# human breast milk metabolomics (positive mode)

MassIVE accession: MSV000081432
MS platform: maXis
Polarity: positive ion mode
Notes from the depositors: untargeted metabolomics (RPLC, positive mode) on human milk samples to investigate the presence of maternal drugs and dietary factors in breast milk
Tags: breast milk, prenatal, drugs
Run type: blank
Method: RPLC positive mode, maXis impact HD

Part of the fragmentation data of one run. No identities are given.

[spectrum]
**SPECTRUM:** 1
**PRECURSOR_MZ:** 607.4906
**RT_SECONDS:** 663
#m/z	Abund
607.492	100
605.511	10
604.487	6
310.313	6
283.262	6
145.103	5
287.134	5
149.045	5
158.970	5
200.957	5
140.045	5
137.060	4
161.148	4
213.041	4
267.150	4
123.117	4
589.481	4
284.270	4
163.135	4
220.085	4
255.238	4
401.974	4
470.918	4
164.078	4
339.222	4
564.469	4
403.202	4
202.057	4
218.193	4
249.139	4
295.832	4
334.185	4
411.281	4
592.594	4
605.384	4
225.041	3

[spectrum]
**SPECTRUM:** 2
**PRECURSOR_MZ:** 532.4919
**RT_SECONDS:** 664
#m/z	Abund
227.202	100
283.263	82
532.486	52
530.491	32
269.248	28
284.270	27
255.236	26
241.217	17
270.259	15
90.980	13
95.087	12
530.380	12
109.104	12
529.456	12
228.207	11
256.236	11
135.008	11
364.259	10
292.229	10
160.873	9
262.131	9
331.190	9
151.094	9
200.168	9
257.252	9
323.194	9
158.969	9
196.063	9
320.971	9
390.295	9
202.925	9
357.279	9
124.080	9
529.375	9
213.184	9
298.281	9

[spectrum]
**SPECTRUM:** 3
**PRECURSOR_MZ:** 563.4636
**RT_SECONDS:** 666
#m/z	Abund
563.464	100
561.402	10
561.329	10
560.369	8
515.313	6
561.483	5
550.694	5
239.163	4
109.103	4
209.122	4
238.116	4
170.191	4
416.225	4
531.510	4
161.059	4
363.205	4
393.256	4
165.016	3
277.157	3
311.178	3
485.684	3
351.310	3
239.089	3
281.319	3
137.092	3
518.498	3
164.159	3
149.134	3
176.081	3
247.091	3
312.326	3
516.300	3
532.358	3
153.073	3
304.239	3
473.353	3

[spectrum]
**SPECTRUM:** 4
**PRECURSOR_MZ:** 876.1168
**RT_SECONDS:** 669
#m/z	Abund
157.122	100
215.165	61
99.082	47
177.121	39
117.091	33
429.279	30
206.141	28
115.075	28
235.162	27
873.602	25
873.661	25
233.176	23
234.177	19
81.072	18
175.132	18
371.242	17
701.455	16
97.068	15
113.026	14
314.195	14
527.364	14
116.079	14
605.569	13
596.427	13
129.097	13
264.187	13
166.132	13
487.327	13
876.119	13
553.868	12
469.308	12
794.432	12
372.228	12
431.094	12
874.578	12
137.111	11

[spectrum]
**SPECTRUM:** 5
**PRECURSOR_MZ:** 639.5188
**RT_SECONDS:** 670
#m/z	Abund
639.517	100
283.261	13
311.294	7
637.524	6
637.380	5
620.358	5
309.281	4
636.560	4
284.266	4
255.228	4
162.998	3
124.049	3
148.986	3
184.975	3
297.191	3
123.044	3
265.081	3
254.103	3
137.138	3
153.130	3
252.284	3
570.445	3
636.515	3
305.281	2
382.162	2
437.220	2
317.247	2
123.119	2
594.496	2
500.668	2
232.012	2
279.233	2
570.495	2
460.337	2
481.162	2
527.012	2

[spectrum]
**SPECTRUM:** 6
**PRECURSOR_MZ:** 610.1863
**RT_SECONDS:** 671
#m/z	Abund
355.070	100
285.012	57
239.096	49
299.062	44
356.071	31
418.997	30
167.058	25
283.263	25
357.064	23
149.046	22
281.053	21
221.086	19
300.064	16
415.037	13
240.098	12
225.044	12
401.985	10
301.062	9
303.021	9
416.038	9
266.999	8
400.987	8
287.010	7
607.490	7
608.492	7
339.037	7
222.084	6
286.011	6
373.077	6
417.033	6
607.510	6
420.003	6
359.030	5
241.096	5
168.056	5
268.990	5

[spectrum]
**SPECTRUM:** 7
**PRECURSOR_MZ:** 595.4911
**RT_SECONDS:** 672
#m/z	Abund
595.492	100
283.268	9
593.520	8
426.312	8
592.481	8
158.964	7
592.673	7
226.954	6
561.520	6
554.411	5
206.127	5
312.303	5
429.791	5
257.244	5
269.259	5
340.347	5
99.082	5
353.225	5
113.135	4
139.045	4
141.125	4
284.952	4
231.086	4
379.346	4
235.126	4
285.281	4
90.978	4
211.238	4
547.380	4
566.689	4
143.044	4
153.056	4
391.230	4
550.281	4
228.207	4
534.517	4

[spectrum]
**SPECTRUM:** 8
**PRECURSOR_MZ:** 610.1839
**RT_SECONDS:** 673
#m/z	Abund
355.069	100
239.096	47
356.069	36
299.062	35
285.011	32
267.002	30
418.998	21
357.068	20
149.045	18
300.063	16
282.053	16
286.008	16
400.985	14
167.056	13
281.052	13
374.077	11
221.085	11
419.996	11
283.262	11
415.033	11
607.517	10
301.060	9
401.982	9
225.046	9
489.044	8
416.030	8
303.015	8
311.293	8
241.090	7
417.032	7
284.262	7
344.970	7
309.228	7
359.031	7
211.030	7
168.059	6

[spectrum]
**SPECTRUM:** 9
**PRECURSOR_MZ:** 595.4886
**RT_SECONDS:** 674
#m/z	Abund
595.490	100
593.513	14
199.168	5
311.289	4
256.245	4
353.265	3
424.424	3
177.115	3
171.144	3
213.883	3
413.282	3
367.156	3
592.485	3
284.267	3
527.392	3
307.235	3
133.084	3
207.215	3
525.424	3
301.210	3
457.193	3
178.023	3
223.088	3
245.226	2
470.274	2
363.232	2
421.187	2
159.045	2
309.280	2
109.104	2
149.132	2
249.155	2
139.094	2
528.437	2
592.345	2
134.088	2

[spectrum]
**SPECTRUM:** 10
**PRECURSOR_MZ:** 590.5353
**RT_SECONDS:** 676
#m/z	Abund
283.263	100
255.232	44
284.268	21
227.203	13
269.247	9
228.196	8
270.254	7
587.545	7
256.238	7
588.498	7
587.508	6
590.529	6
241.214	5
588.421	5
228.214	5
229.210	5
89.054	5
163.155	5
280.187	5
357.174	5
438.355	5
134.090	5
98.064	5
177.009	5
588.544	5
311.305	5
119.046	4
209.183	4
132.992	4
588.887	4
180.148	4
247.092	4
433.358	4
331.179	4
336.205	4
105.070	4

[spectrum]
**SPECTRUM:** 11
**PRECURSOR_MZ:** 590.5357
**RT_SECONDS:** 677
#m/z	Abund
283.264	100
269.247	33
255.232	32
284.268	28
587.500	14
588.519	13
227.204	13
588.477	10
587.542	9
153.095	9
115.059	9
145.108	9
156.079	9
285.273	8
141.089	8
396.944	8
387.285	8
396.208	8
499.259	8
135.117	8
172.098	8
311.290	8
574.500	8
286.283	7
284.322	7
588.275	7
304.226	7
272.265	7
387.247	7
509.486	7
163.099	7
291.241	7
544.435	7
128.062	7
371.247	7
195.130	7

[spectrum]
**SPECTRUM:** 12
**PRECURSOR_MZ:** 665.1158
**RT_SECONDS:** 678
#m/z	Abund
203.129	100
186.127	98
117.089	92
87.045	89
417.250	80
175.133	73
145.086	62
185.118	61
115.080	59
495.263	59
359.206	57
533.330	55
551.325	54
200.121	52
439.206	52
481.306	47
649.408	47
310.283	45
663.527	44
157.121	42
255.154	42
351.732	42
466.301	41
399.230	40
651.794	40
394.753	39
233.175	39
525.357	39
631.412	39
539.356	39

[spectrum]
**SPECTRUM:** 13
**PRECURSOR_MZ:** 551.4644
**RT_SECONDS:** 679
#m/z	Abund
551.464	100
223.070	4
298.346	3
535.448	3
518.498	3
198.994	3
549.427	3
319.231	3
355.245	3
369.415	3
295.357	2
200.174	2
383.269	2
111.127	2
357.252	2
383.188	2
281.136	2
261.256	2
214.020	2
273.177	2
327.195	2
180.151	2
184.980	2
216.976	2
220.997	2
414.213	2
263.252	2
278.247	2
281.056	2
99.092	2
265.103	2
163.005	2
228.203	2
256.236	2
523.708	2
547.370	2

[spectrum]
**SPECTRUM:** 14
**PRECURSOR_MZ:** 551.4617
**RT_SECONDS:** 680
#m/z	Abund
551.463	100
253.139	3
272.278	2
524.525	2
535.505	2
549.464	2
177.093	2
259.124	2
193.080	2
196.127	2
226.950	2
227.205	2
154.164	2
302.159	2
324.223	2
447.322	2
429.279	2
484.402	2
96.915	2
243.220	2
325.922	2
333.247	2
548.316	2
254.106	2
515.461	2
184.984	2
201.055	2
434.401	2
483.339	2
504.084	2

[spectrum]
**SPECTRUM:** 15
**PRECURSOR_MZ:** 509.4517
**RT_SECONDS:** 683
#m/z	Abund
509.452	100
371.155	17
282.280	16
172.103	16
283.268	16
281.142	13
283.174	12
256.182	12
419.297	12
250.037	11
507.372	11
329.203	11
156.096	11
200.098	11
254.250	11
435.189	11
256.267	11
281.109	11
327.150	11
327.221	11
158.966	10
328.233	10
93.070	10
128.145	10
237.102	10
435.450	10
351.202	10
164.019	10
171.173	10
383.207	10
231.092	9
257.060	9
262.140	9
139.040	9
165.162	9
265.061	9

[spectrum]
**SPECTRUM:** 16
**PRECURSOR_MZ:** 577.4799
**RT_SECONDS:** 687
#m/z	Abund
577.480	100
137.132	3
496.650	2
575.386	2
130.163	2
575.416	2
343.217	2
575.172	2
297.274	2
513.235	2
198.958	2
295.008	2
97.099	2
232.209	2
278.168	2
199.056	2
389.266	2
205.049	2
477.345	2
372.157	2
379.732	2
413.194	2
484.849	2
243.092	2
282.805	2
181.086	2
222.142	2
277.230	2
377.242	2
429.407	2
517.354	2
136.047	2
516.993	2
255.219	2
415.853	2
231.104	2

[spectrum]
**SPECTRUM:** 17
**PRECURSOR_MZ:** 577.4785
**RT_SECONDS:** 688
#m/z	Abund
577.479	100
575.511	3
507.347	3
284.264	3
95.102	2
158.972	2
537.586	2
467.386	2
148.987	2
156.172	2
282.985	2
107.041	2
354.357	2
394.160	2
184.985	2
192.818	2
255.050	2
403.345	2
575.406	2
163.007	2
418.031	2
267.219	2
292.238	2
373.230	2
406.396	2
426.257	2
147.119	2
216.971	2
245.117	2
282.253	2
341.194	2
396.385	2
249.110	2
174.830	2
175.130	2
219.016	2

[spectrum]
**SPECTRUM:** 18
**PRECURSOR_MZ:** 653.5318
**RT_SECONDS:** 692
#m/z	Abund
653.530	100
650.545	7
651.525	6
283.256	6
111.134	5
132.991	5
140.971	5
255.238	4
220.997	4
651.651	4
634.818	4
371.117	4
377.327	4
534.182	4
177.014	4
523.331	4
415.285	4
351.230	4
117.098	3
303.176	3
323.147	3
331.114	3
637.615	3
107.965	3
109.069	3
594.210	3
642.040	3
131.067	3
256.233	3
270.247	3
499.391	3
173.006	3
212.969	3
281.109	3
312.017	3
313.311	3

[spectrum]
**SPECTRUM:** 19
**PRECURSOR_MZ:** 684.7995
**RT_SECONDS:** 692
#m/z	Abund
87.044	100
117.090	70
115.077	40
261.167	39
203.131	38
417.244	36
681.547	35
418.250	35
341.193	35
591.376	33
255.156	31
233.175	27
452.288	26
568.877	26
414.265	26
569.370	26
399.241	26
661.440	23
568.361	22
515.327	21
626.906	21
552.326	21
200.123	20
475.295	20
175.133	19
597.378	19
650.414	19

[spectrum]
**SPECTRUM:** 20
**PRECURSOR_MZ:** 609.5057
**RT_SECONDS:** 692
#m/z	Abund
609.505	100
283.264	19
311.293	8
607.477	7
255.232	7
607.523	6
607.559	5
321.167	4
380.240	4
270.250	4
250.865	4
298.281	4
159.010	4
239.146	4
197.020	3
115.076	3
284.270	3
293.133	3
325.312	3
357.091	3
362.229	3
155.143	3
355.069	3
109.106	3
169.050	3
313.318	3
271.999	3
151.073	3
301.138	3
328.328	3
101.072	3
155.070	3
319.228	3
329.203	3
158.091	3
226.950	3

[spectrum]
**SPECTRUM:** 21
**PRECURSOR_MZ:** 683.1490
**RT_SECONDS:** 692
#m/z	Abund
679.551	100
87.044	65
495.269	64
680.554	59
203.126	56
533.334	52
117.091	50
200.122	49
475.285	45
496.269	45
204.131	39
417.243	39
681.557	35
186.122	34
608.388	32
551.330	31
649.418	28
197.114	26
592.376	26
593.900	24
609.410	24
423.770	24
663.455	23
415.220	23
476.298	23
272.182	22
511.347	22
675.455	22
383.141	22

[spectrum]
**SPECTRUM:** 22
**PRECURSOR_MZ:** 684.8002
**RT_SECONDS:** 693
#m/z	Abund
87.045	100
203.128	65
568.367	43
452.284	42
417.245	42
229.143	39
117.090	35
108.089	35
533.333	34
681.552	31
186.128	31
394.245	30
313.203	30
200.120	29
447.291	29
475.284	29
649.415	28
481.304	28
591.371	28
233.172	27
99.083	27
423.262	27
157.123	27
387.232	26
510.322	26
597.391	25
197.113	25
647.418	25

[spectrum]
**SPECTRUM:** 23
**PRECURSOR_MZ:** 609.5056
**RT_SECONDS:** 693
#m/z	Abund
609.505	100
283.266	19
607.516	10
255.230	8
607.417	5
311.298	5
168.141	4
312.296	4
239.149	4
172.097	4
270.264	4
355.070	4
578.714	4
256.249	3
215.162	3
360.023	3
109.098	3
183.178	3
189.014	3
241.218	3
343.228	3
540.434	3
547.337	3
285.271	3
137.129	3
148.981	3
309.134	3
455.274	3
125.139	3
344.972	3
227.192	3
493.289	3
95.083	3
413.283	3
471.267	3
472.342	3

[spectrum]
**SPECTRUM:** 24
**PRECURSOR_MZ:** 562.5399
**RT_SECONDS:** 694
#m/z	Abund
195.125	100
269.247	68
133.087	32
241.215	28
89.060	25
515.321	23
559.515	22
255.229	21
283.266	16
560.389	16
560.521	15
221.133	14
282.294	14
77.041	14
310.313	12
323.272	12
559.373	12
532.836	11
195.153	11
95.088	11
279.209	11
148.986	11
284.831	11
507.074	11
308.746	10
177.117	10
151.098	10
248.255	10
158.970	10
378.316	10
254.930	10
185.129	10
418.414	10
96.093	10
291.115	10
123.119	9

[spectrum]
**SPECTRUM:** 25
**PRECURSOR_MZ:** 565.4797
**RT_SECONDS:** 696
#m/z	Abund
565.481	100
195.121	18
282.278	14
226.954	11
177.111	10
563.372	7
283.265	7
562.515	7
151.146	6
178.134	6
562.333	6
563.484	6
395.207	6
158.967	5
258.292	5
377.338	5
97.068	5
284.294	5
306.296	5
330.330	5
394.375	5
297.280	5
549.494	5
264.272	5
342.956	5
378.799	5
555.698	5
133.100	5
223.136	5
435.239	5
191.105	5
311.290	5
312.281	5
559.396	5
257.102	5
151.094	4

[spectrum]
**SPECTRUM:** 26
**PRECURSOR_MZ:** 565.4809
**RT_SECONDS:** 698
#m/z	Abund
565.481	100
226.954	14
310.306	10
195.125	10
158.961	9
293.134	7
312.329	6
282.281	6
84.092	5
563.373	4
562.319	4
562.422	4
209.074	4
284.290	4
283.267	4
90.977	4
237.231	4
499.397	4
177.115	4
193.081	4
223.228	4
548.375	4
380.365	4
293.331	4
329.287	4
156.126	4
309.131	4
394.307	4
425.286	4
458.441	4
133.084	4
134.090	4
161.017	4
165.170	4
256.230	4
554.813	4

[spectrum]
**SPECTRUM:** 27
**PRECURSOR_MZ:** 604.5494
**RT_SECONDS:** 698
#m/z	Abund
283.264	100
255.232	70
269.249	33
284.265	33
311.294	25
256.238	18
297.280	17
602.522	15
227.198	14
243.232	12
195.120	12
601.518	12
168.180	9
585.543	9
89.060	8
303.332	8
470.552	8
98.060	8
116.051	7
258.149	7
546.473	7
312.297	7
177.014	7
190.068	7
172.093	7
189.036	7
201.171	7
320.295	7
181.096	6
217.085	6
245.084	6
241.213	6
107.963	6
285.953	6
298.284	6
376.351	6

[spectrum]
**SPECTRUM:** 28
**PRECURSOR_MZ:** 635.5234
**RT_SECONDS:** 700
#m/z	Abund
635.522	100
283.262	8
633.417	7
633.500	7
309.273	6
284.261	6
633.570	6
282.255	5
633.352	4
115.076	4
226.949	4
161.022	4
134.088	4
163.000	4
115.111	4
344.213	3
616.399	3
554.449	3
149.132	3
228.225	3
419.229	3
617.303	3
83.048	3
179.062	3
359.194	3
523.782	3
594.289	3
158.963	3
121.101	3
355.055	3
117.055	3
481.534	3
633.888	3
274.926	3
436.323	3
132.988	3

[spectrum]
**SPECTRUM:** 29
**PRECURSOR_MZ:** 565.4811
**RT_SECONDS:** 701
#m/z	Abund
565.481	100
226.951	6
310.309	5
312.331	4
158.968	4
133.089	3
311.292	3
282.288	3
429.298	3
270.262	3
563.459	3
257.233	3
120.993	2
563.365	2
143.166	2
85.043	2
563.420	2
227.952	2
310.976	2
390.975	2
523.746	2
138.133	2
436.107	2
562.859	2
90.976	2
251.127	2
397.285	2
284.314	2
327.350	2
267.272	2
142.152	2
437.225	2
365.153	2
385.234	2
152.823	2
219.956	2

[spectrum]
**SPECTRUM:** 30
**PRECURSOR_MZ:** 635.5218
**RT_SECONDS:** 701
#m/z	Abund
635.524	100
310.280	7
633.373	5
226.951	5
282.251	4
294.941	4
633.495	4
283.263	4
633.434	3
168.116	3
85.102	3
381.304	3
309.313	3
407.303	3
244.916	3
401.938	3
633.540	3
185.129	3
344.224	3
133.086	3
254.258	3
157.118	3
462.305	3
632.578	3
90.976	3
95.086	3
309.285	3
103.924	3
136.121	3
213.022	3
276.933	3
295.128	3
233.189	3
269.263	3
389.248	3
536.450	3

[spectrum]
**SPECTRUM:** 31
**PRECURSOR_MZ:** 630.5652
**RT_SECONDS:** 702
#m/z	Abund
281.251	100
309.281	42
282.250	41
283.267	28
295.264	18
155.109	15
628.510	13
310.282	12
299.067	11
101.065	10
627.325	10
237.252	9
258.236	9
284.317	9
219.055	9
236.962	9
343.218	9
560.329	9
127.063	9
385.172	9
121.127	9
285.010	9
343.152	9
349.202	9
440.331	9
276.993	8
285.221	8
628.639	8
165.055	8
279.134	8
371.252	8
252.145	8
327.249	8
427.351	8
431.340	8
616.453	8

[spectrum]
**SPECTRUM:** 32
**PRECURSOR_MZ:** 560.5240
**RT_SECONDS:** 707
#m/z	Abund
255.232	100
269.246	57
283.263	48
256.236	24
297.273	17
270.249	16
284.266	14
560.519	14
162.995	7
217.076	7
205.040	6
558.524	6
311.292	6
101.070	6
151.092	6
257.243	5
166.088	5
227.199	5
242.216	5
557.555	5
177.114	5
103.985	5
515.223	5
557.442	5
123.070	5
151.014	5
200.039	4
287.159	4
327.183	4
458.125	4
314.938	4
288.993	4
329.124	4
558.470	4
217.108	4
254.952	4

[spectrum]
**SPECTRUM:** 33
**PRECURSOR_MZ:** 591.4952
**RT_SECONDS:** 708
#m/z	Abund
591.496	100
589.421	6
116.093	6
589.474	5
283.263	4
589.383	4
589.547	4
589.591	3
124.125	3
195.071	3
169.104	3
126.094	3
164.083	3
282.249	3
527.158	3
148.923	3
149.015	3
561.448	3
226.953	3
290.119	3
97.119	2
311.284	2
241.218	2
510.833	2
588.552	2
548.030	2
158.962	2
268.291	2
406.249	2
109.102	2
159.966	2
369.124	2
387.245	2
172.100	2
385.268	2
580.054	2

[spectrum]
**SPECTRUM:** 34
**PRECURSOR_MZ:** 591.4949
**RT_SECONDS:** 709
#m/z	Abund
591.495	100
589.526	2
589.485	2
589.559	2
149.093	2
147.088	2
327.340	2
524.354	2
163.000	2
132.990	2
540.268	2
217.108	2
373.068	2
461.898	2
269.249	2
585.948	2
143.163	2
292.246	1
416.206	1
589.368	1
589.423	1
267.240	1
327.162	1
391.411	1
363.168	1
385.267	1
283.247	1
456.073	1
521.291	1
148.980	1
163.074	1
168.141	1
123.121	1
130.969	1
170.191	1
301.178	1

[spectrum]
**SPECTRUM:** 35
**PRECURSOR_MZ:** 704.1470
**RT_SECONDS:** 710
#m/z	Abund
203.127	100
283.261	82
475.289	66
87.046	63
452.791	60
229.141	53
341.195	49
117.091	46
417.245	44
233.175	44
510.337	44
175.135	44
591.373	39
311.294	38
533.325	36
539.331	32
394.241	30
573.357	30
200.125	29
359.205	29
481.298	29
649.416	28
445.281	27
371.246	27
423.266	26
261.167	24
197.118	24
319.209	23
284.267	23
115.075	22
535.319	22

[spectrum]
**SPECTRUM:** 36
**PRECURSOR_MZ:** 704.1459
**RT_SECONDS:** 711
#m/z	Abund
87.045	100
203.128	78
175.133	77
475.286	67
229.139	64
117.091	55
233.176	52
283.264	45
417.244	45
534.333	39
591.370	37
533.329	35
649.412	35
200.119	34
394.249	32
650.413	30
592.380	29
115.076	29
423.774	29
394.744	28
311.295	28
145.086	27
329.192	27
452.286	27
445.274	27
690.460	27
157.122	26

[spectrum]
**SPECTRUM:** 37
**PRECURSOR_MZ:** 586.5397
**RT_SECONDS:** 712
#m/z	Abund
281.247	100
282.252	21
309.277	21
283.261	14
95.085	13
267.232	12
151.099	10
220.215	10
109.100	9
237.220	8
296.277	8
213.185	7
295.259	7
219.210	7
281.301	6
310.283	6
384.103	6
97.104	6
117.096	5
121.102	5
413.250	5
141.101	5
584.887	5
81.079	5
314.999	5
101.057	5
169.161	5
175.036	5
311.305	5
425.220	5
107.085	4
357.219	4
133.086	4
384.418	4
233.225	4
254.055	4

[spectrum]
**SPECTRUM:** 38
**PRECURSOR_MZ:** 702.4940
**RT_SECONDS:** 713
#m/z	Abund
87.044	100
475.289	66
233.175	52
319.210	50
533.330	48
261.168	45
258.168	43
203.129	41
539.339	39
175.134	37
481.792	35
200.127	32
359.208	28
341.201	28
399.236	27
365.216	26
226.954	24
423.269	23
417.239	22
591.367	21
429.285	21
389.252	21
481.301	21
115.076	21
487.331	20
524.027	20
563.386	19

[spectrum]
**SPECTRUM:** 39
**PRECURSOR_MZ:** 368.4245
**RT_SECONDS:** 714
#m/z	Abund
368.425	100
324.336	11
162.998	8
328.230	6
338.929	5
95.084	5
284.301	5
136.010	5
235.128	5
329.192	5
120.984	5
324.230	4
356.199	4
148.981	4
233.079	4
193.138	4
205.185	4
172.095	4
306.080	4
363.027	4
327.244	4
107.967	4
249.098	4
89.983	4
128.161	4
218.193	4
231.053	4
231.195	4
223.103	3
281.109	3
290.159	3
307.242	3
209.021	3
221.086	3
325.341	3
349.115	3

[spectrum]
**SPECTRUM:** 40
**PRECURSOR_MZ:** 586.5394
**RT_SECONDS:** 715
#m/z	Abund
281.248	100
107.083	22
295.260	21
309.276	17
163.000	17
529.478	15
251.236	14
267.230	13
219.207	13
283.261	13
452.881	12
118.974	12
584.515	12
206.192	12
123.055	11
133.083	11
135.116	11
149.137	11
237.223	11
282.253	11
92.024	11
90.991	11
226.955	11
550.298	11
99.046	10
270.889	10
97.097	10
89.060	10
224.012	10
231.204	10
310.309	10
117.089	10
267.259	10
323.298	10
541.451	10
255.231	10
